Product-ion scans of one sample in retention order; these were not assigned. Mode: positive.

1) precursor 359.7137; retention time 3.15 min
89.0600 100
133.0857 73
144.0778 49
166.0904 52
177.1109 29
188.1028 40
210.1157 32
232.1285 15
337.1703 16
351.2012 46

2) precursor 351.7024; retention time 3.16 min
89.0594 100
133.0857 58
134.0888 7
144.0773 58
166.0895 50
177.1120 27
188.1021 35
210.1178 8
221.1362 9
232.1264 5

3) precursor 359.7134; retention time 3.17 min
89.0601 100
133.0854 67
144.0770 41
166.0907 41
177.1120 31
188.1029 38
210.1177 14
232.1300 20
337.1700 19
351.1997 50

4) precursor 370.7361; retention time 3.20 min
89.0596 100
102.0679 12
124.0806 11
133.0855 96
144.0774 11
155.0996 26
177.1120 52
199.1254 22
221.1380 23
369.1822 30

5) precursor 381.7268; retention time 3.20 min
89.0597 100
133.0854 67
144.0766 42
166.0901 57
177.1117 33
188.1040 41
210.1162 30
221.1381 21
232.1280 14
373.2145 54

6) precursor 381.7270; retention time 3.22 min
89.0598 100
133.0858 87
144.0765 34
166.0895 49
177.1114 39
188.1042 42
210.1165 30
221.1370 15
232.1287 26
373.2131 52

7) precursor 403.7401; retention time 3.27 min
89.0603 100
133.0856 95
144.0771 35
166.0896 37
177.1121 37
188.1037 50
210.1159 28
221.1386 21
232.1306 31
395.2271 51

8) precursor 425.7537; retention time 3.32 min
89.0594 96
133.0857 100
144.0769 31
166.0899 57
177.1117 44
188.1027 58
210.1165 40
232.1306 35
417.2408 80
417.7423 27

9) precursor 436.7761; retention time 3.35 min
89.0596 98
133.0857 100
144.0770 16
155.0986 15
166.0904 17
177.1114 68
188.1046 16
199.1256 20
221.1400 34
435.2221 55

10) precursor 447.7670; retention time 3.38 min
89.0593 100
124.0820 19
133.0858 98
166.0910 31
177.1120 42
188.1019 31
221.1417 21
232.1272 23
439.2551 44
439.7561 24

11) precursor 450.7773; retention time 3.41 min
80.0549 18
87.0458 17
89.0600 90
102.0670 18
124.0824 19
133.0855 100
146.0936 16
155.0985 37
177.1124 79
221.1400 20

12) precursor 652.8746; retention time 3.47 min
89.0593 95
133.0848 72
177.1101 26
239.1461 22
437.2345 21
641.8846 48
642.3845 51
644.3583 100
644.8676 77
645.3760 31

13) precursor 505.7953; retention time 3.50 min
87.0452 18
89.0593 98
133.0853 100
144.0772 31
155.1003 24
166.0898 16
177.1112 63
188.1006 18
221.1393 32
232.1296 20

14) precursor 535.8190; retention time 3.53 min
89.0601 100
133.0868 95
144.0783 28
166.0904 42
177.1124 44
188.1038 27
210.1172 31
527.3041 92
527.8114 35
535.8166 54

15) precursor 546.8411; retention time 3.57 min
89.0596 100
133.0856 97
166.0900 25
177.1123 71
199.1263 14
210.1174 22
221.1380 26
232.1275 14
265.1646 17
545.2864 45

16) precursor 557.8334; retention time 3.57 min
89.0597 100
133.0853 100
177.1123 44
221.1344 20
232.1290 34
254.1432 30
546.8415 28
547.3469 20
549.3200 60
557.8330 77

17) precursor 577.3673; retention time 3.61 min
87.0426 34
89.0600 83
133.0871 100
177.1117 65
232.1274 30
276.1575 38
568.8590 51
571.3314 76
571.8334 30
577.3727 48

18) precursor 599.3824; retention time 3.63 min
89.0602 62
133.0871 100
144.0795 20
177.1131 34
254.1438 16
590.8707 36
591.3665 23
593.3470 40
593.8478 21
599.3793 34

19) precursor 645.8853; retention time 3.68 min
89.0608 78
133.0851 55
177.1113 24
254.1389 17
634.8901 26
637.3685 40
637.8778 32
643.4063 40
643.9052 27
645.8889 100

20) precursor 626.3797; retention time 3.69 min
89.0595 32
133.0856 45
175.0983 6
177.1118 32
199.1244 7
221.1356 13
623.0314 100
623.8694 14
624.0333 29
624.3644 12

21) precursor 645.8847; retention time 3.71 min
89.0594 100
133.0854 86
177.1128 34
221.1372 35
243.1543 20
265.1641 23
637.3745 30
643.4075 21
643.9094 25
645.8871 88

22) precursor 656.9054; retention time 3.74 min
89.0614 100
103.0405 20
133.0858 85
134.0891 23
144.0754 20
177.1105 49
221.1379 58
243.1455 34
339.7158 20
655.3508 50

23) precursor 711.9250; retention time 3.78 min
89.0612 70
133.0867 86
177.1123 49
221.1382 56
243.1527 48
701.4421 40
703.9063 34
709.4525 65
709.9489 65
711.9225 100

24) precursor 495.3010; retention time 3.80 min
89.0593 55
133.0854 37
144.0776 13
155.0994 13
177.1137 39
199.1220 13
396.3260 62
414.3359 100
415.3411 27
495.2986 15

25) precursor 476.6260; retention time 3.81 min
87.0425 24
89.0602 59
102.0677 38
124.0818 24
133.0856 100
146.0932 21
155.0994 31
177.1129 66
199.1268 21
221.1387 20

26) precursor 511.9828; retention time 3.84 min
80.0551 21
89.0601 85
102.0682 17
133.0856 100
144.0767 26
166.0943 19
177.1121 50
215.1285 53
221.1384 33
497.2909 23

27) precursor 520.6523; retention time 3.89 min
80.0543 25
89.0599 99
102.0670 41
124.0800 26
133.0857 100
155.1005 55
168.1059 22
177.1137 41
199.1247 17
221.1375 26

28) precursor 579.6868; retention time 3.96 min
89.0599 72
124.0806 51
133.0855 100
146.0928 40
155.1005 37
177.1124 75
199.1256 24
210.1177 23
221.1375 42
243.1541 19

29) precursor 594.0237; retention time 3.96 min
87.0454 26
89.0601 100
102.0687 28
124.0807 33
133.0858 68
146.0940 23
177.1130 64
188.1011 21
221.1392 45
243.1490 27

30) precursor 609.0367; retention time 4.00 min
89.0602 100
124.0795 30
133.0853 54
155.1008 22
166.0894 23
177.1083 38
199.1258 28
221.1403 61
243.1482 19
254.1445 18

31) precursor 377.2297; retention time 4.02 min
85.0323 8
137.0934 9
139.0432 8
145.0829 8
178.0830 8
193.0224 11
211.0119 8
226.9490 8
357.1816 10
377.2285 100

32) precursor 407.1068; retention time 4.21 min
78.0351 5
106.0284 61
124.0395 100
125.0393 5
229.0616 7

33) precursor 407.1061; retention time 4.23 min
106.0299 51
107.0308 7
124.0391 100
125.0424 9
407.1047 18

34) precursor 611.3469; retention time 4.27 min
133.0841 11
150.0916 38
168.1002 40
169.1087 11
275.1757 15
291.1715 10
293.1851 100
294.1959 12
609.3271 10
611.3422 41

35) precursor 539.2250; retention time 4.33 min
146.0656 9
177.1115 13
178.1205 9
265.1881 9
309.2487 9
325.7254 9
455.9449 8
505.3039 14
536.3078 18
539.2261 100

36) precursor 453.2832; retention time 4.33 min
81.0670 5
96.0553 5
147.0746 7
249.1385 5
292.0828 5
310.1302 5
335.1420 5
417.2591 5
451.2662 8
453.2833 100

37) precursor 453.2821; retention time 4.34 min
89.0586 7
101.0607 6
125.0579 6
145.1087 6
153.0922 6
189.1299 5
211.1387 6
316.1970 6
451.2020 6
453.2819 100

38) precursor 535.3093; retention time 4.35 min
87.0440 5
89.0598 6
124.1061 5
126.0985 6
155.1039 5
184.1460 6
497.2188 5
517.2354 7
533.3282 8
535.3127 100

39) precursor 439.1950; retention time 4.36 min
91.0588 9
115.0782 9
119.0821 10
133.1021 9
168.8251 10
199.1319 12
319.1557 12
339.2282 9
379.1793 23
439.1969 100

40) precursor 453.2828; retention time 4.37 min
142.9422 3
214.1231 3
237.1161 3
351.2515 8
375.2550 3
393.2420 3
437.2555 3
451.2179 4
451.2623 4
453.2818 100

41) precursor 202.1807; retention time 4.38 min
115.9704 6
125.1326 6
151.9783 5
154.9371 5
174.1832 30
180.0430 7
184.1670 15
185.1763 5
189.0904 6
202.1826 100

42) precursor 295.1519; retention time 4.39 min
81.0710 18
109.1013 7
111.0849 8
156.9724 7
172.0486 8
235.1322 30
236.1365 9
247.0984 9
293.1412 13
295.1484 100

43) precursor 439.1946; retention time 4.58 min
135.1143 18
159.1150 16
178.1299 10
233.1368 15
319.1536 18
379.1683 19
381.1430 14
401.2725 11
437.1941 20
439.1991 100

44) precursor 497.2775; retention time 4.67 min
81.0718 6
89.0579 4
96.0891 4
133.0861 4
167.1114 5
233.1086 5
256.8293 6
333.1698 5
341.1600 4
497.2729 100

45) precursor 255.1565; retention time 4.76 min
98.9833 7
149.1368 6
158.0715 5
159.1202 10
165.1609 7
183.9459 6
187.0706 7
191.1481 9
211.1169 6
255.1582 100

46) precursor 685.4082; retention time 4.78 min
179.0831 13
233.1232 14
323.2359 19
351.2290 25
355.2502 18
369.2414 85
370.2476 18
387.2520 100
388.2608 18
685.4020 15

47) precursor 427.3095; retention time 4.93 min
171.1381 100
172.1406 11
409.2780 16
410.2817 6

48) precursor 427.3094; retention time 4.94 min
171.1379 100
172.1421 9
409.2831 13
410.2826 5

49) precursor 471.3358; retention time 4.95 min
171.1376 100
172.1410 11
453.3070 18
454.3120 4
469.2066 5

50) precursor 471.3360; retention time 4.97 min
171.1378 100
172.1411 10
453.3064 17
454.3079 4

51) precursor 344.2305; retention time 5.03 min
121.0645 100
122.0675 13
135.1164 28
147.0800 18
161.0948 13
173.0954 12
267.1744 9
269.1903 41
297.2196 18
325.2158 18

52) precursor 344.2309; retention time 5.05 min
121.0647 100
135.1177 28
147.0776 8
161.0954 10
163.1474 15
173.0955 11
269.1895 48
270.1937 10
297.2218 30
325.2176 26

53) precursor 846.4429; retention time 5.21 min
119.0853 48
120.0892 6
135.0813 24
281.1395 14
415.2110 100
416.2165 24
432.2393 24
433.2395 8
437.1933 41
438.1971 4

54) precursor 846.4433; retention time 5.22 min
119.0859 54
120.0901 4
135.0799 20
281.1400 12
415.2119 100
416.2159 22
432.2372 29
433.2396 9
437.1937 38
438.1970 4

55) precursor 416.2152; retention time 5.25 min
119.0851 100
120.0884 12
135.0798 13

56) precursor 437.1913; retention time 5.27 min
105.0709 2
128.1105 2
140.9293 2
155.0107 4
155.0788 2
177.1696 2
317.8083 2
409.1536 3
435.2722 15
437.1920 100

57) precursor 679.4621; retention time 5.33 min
335.1709 3
367.2397 3
369.1502 3
439.2761 3
517.2968 3
554.3582 3
607.7124 3
652.4273 3
677.8660 4
679.4650 100

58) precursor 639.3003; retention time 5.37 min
217.1596 14
259.1667 14
283.1584 14
323.2582 20
399.2110 15
521.2388 20
559.2761 15
579.2692 49
581.2545 28
639.3040 100

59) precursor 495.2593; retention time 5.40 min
175.1493 14
235.1683 11
325.2731 17
375.2115 12
377.1931 12
415.2327 10
435.2321 12
437.2169 19
493.2482 10
495.2534 100

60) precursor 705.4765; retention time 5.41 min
201.1629 9
215.1823 8
337.2517 21
355.2647 52
356.2633 16
357.2787 100
358.2812 39
373.2733 44
374.2780 7
375.2932 7

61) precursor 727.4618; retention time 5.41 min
155.0773 8
410.7658 7
413.2662 100
414.2686 29
415.2790 89
416.2747 14
433.2917 20
724.3334 10
725.2537 10
725.3336 20

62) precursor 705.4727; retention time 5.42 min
215.1827 8
337.2493 25
338.2568 8
339.2646 8
355.2647 58
356.2678 24
357.2769 100
358.2810 21
373.2730 62
374.2763 19

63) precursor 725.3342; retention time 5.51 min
225.1665 21
285.1868 23
607.2775 17
646.3384 15
665.3140 32
667.2908 19
722.3653 19
723.3126 14
723.4680 13
725.3416 100

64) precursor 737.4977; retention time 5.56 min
183.1209 8
199.1432 8
297.1810 19
319.1625 6
369.2451 30
370.2426 13
529.1603 6
679.3077 7
735.4525 7
737.5063 100

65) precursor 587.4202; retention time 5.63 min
89.0595 5
133.0855 6
199.1696 100
200.1730 13
569.3903 16
570.3911 5
587.4192 15

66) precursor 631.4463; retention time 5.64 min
89.0596 5
133.0860 6
199.1694 100
200.1736 11
613.4155 14
614.4223 4
631.4465 18

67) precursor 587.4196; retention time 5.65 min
89.0594 5
133.0858 4
199.1693 100
200.1731 12
569.3888 16
570.3931 5
587.4199 14

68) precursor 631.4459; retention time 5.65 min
89.0595 5
133.0857 6
199.1693 100
200.1730 13
613.4176 11
631.4465 17

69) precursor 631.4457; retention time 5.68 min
89.0596 6
133.0858 6
199.1697 100
200.1727 14
613.4174 16
614.4167 5
631.4455 16

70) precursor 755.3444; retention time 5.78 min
453.2603 13
455.2442 13
633.3168 14
635.3134 20
694.3572 12
695.3176 17
696.3178 17
751.4840 13
753.3677 77
755.3432 100

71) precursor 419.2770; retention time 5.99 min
87.0428 3
125.0203 4
133.1045 6
136.1212 4
177.1648 26
179.0427 3
227.2002 6
417.2571 7
417.3299 4
419.2746 100

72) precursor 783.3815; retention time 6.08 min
483.2746 16
543.2864 13
601.3377 14
661.3605 21
662.3760 17
723.3701 20
779.4976 15
781.3983 63
781.5036 13
783.3814 100

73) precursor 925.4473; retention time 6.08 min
145.1001 14
191.0915 13
685.3631 18
746.3846 19
805.3905 15
865.4263 24
867.4088 15
922.0035 28
923.5516 14
925.4372 100

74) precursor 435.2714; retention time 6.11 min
121.0661 8
182.0572 8
195.0628 9
266.1506 10
319.1839 10
347.1808 100
348.1853 24
377.2305 15
417.2660 10
435.2725 60

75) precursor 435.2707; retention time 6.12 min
98.9806 10
182.0518 11
195.0616 10
295.1477 11
347.1838 100
348.1862 16
377.2288 8
417.2611 34
418.2673 9
435.2666 36

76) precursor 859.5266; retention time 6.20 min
89.0596 21
133.0854 23
177.1109 8
221.1396 8
227.2015 68
228.2060 10
855.5614 11
857.0401 56
857.5364 60
859.5172 100

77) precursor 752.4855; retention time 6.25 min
89.0598 1
133.0855 2
177.1127 2
227.2005 2
228.2043 1
551.3028 3
749.4514 5
749.9529 5
750.4541 2
752.4858 100

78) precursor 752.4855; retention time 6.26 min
89.0597 1
133.0858 2
227.2004 2
551.3061 4
749.4534 3
749.9510 3
750.4541 2
752.4858 100

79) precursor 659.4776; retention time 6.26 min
89.0598 6
133.0856 8
227.2008 100
228.2038 15
641.4479 12
642.4518 4
659.4783 18

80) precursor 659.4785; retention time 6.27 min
89.0602 6
133.0856 7
227.2009 100
228.2044 16
641.4474 11
659.4779 17

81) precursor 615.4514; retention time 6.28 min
89.0598 5
133.0860 5
227.2007 100
228.2045 16
597.4217 14
598.4273 4
615.4525 15

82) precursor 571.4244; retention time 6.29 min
89.0596 4
133.0859 5
227.2008 100
228.2042 14
553.3951 14
554.4000 5
571.4255 9

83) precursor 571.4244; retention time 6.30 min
133.0856 4
227.2005 100
228.2039 15
553.3950 14
554.3971 4
571.4232 9

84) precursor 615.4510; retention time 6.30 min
89.0601 4
133.0852 6
227.2007 100
228.2039 14
597.4213 13
598.4254 5
615.4503 15

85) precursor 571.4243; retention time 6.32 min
227.2007 100
228.2034 14
553.3945 15
554.3983 5
571.4230 9

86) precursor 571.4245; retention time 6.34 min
227.2005 100
228.2040 16
553.3951 15
554.3971 5
571.4249 9

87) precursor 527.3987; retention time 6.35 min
227.2005 100
228.2039 16
509.3692 17
510.3718 5
527.3984 5

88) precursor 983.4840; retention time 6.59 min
159.1186 9
683.3762 10
743.3970 8
801.4315 15
803.4387 12
923.4719 19
980.5239 10
981.5076 66
981.6372 20
983.4899 100

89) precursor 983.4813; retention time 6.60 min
681.4045 15
683.3725 14
741.4114 14
803.4244 16
863.4595 12
921.4769 14
923.4753 17
924.4600 13
981.5057 74
983.4877 100

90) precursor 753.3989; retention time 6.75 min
453.2978 11
573.3437 15
633.3646 12
693.3865 21
694.3851 13
749.4648 35
750.4632 37
751.4241 47
751.4962 12
753.4064 100

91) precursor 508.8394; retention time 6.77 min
85.1010 5
89.0599 12
97.0988 5
133.0851 11
166.0938 8
177.1112 7
254.1452 7
255.2308 100
256.2345 18
507.2933 24

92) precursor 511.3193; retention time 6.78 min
89.0604 9
133.0869 5
166.0910 5
199.1269 3
227.2010 5
255.2332 57
256.2350 12
500.3224 4
508.3044 4
511.3173 100

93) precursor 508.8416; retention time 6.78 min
89.0612 11
95.0855 5
133.0847 10
211.2042 5
255.2314 100
256.2341 33
447.2608 5
500.3134 8
500.8318 8
507.2946 19

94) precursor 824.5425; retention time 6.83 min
255.2292 3
256.2344 3
595.3338 3
820.5898 2
824.5435 100

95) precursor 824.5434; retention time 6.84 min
255.2321 2
256.2339 2
595.3318 2
820.5910 3
821.5864 1
824.5429 100

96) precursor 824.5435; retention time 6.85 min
255.2324 3
256.2349 2
595.3313 3
820.5905 2
821.5818 1
824.5433 100

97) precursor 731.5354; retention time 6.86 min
89.0595 5
133.0859 5
255.2319 100
256.2354 17
713.5068 7
731.5350 17

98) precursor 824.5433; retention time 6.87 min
255.2318 3
256.2355 3
595.3322 2
820.5869 3
821.5847 1
824.5436 100

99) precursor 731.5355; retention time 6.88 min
89.0597 4
133.0858 5
255.2319 100
256.2357 17
713.5067 7
731.5347 19

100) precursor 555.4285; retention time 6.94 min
255.2317 100
256.2352 18
537.3994 17
538.4037 5
555.4298 8

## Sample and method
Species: Homo sapiens
Instrument: maXis impact HD
Sample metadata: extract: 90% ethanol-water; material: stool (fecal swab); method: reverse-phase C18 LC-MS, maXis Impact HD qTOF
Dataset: American Gut Phase 1 - Metabolomics
MassIVE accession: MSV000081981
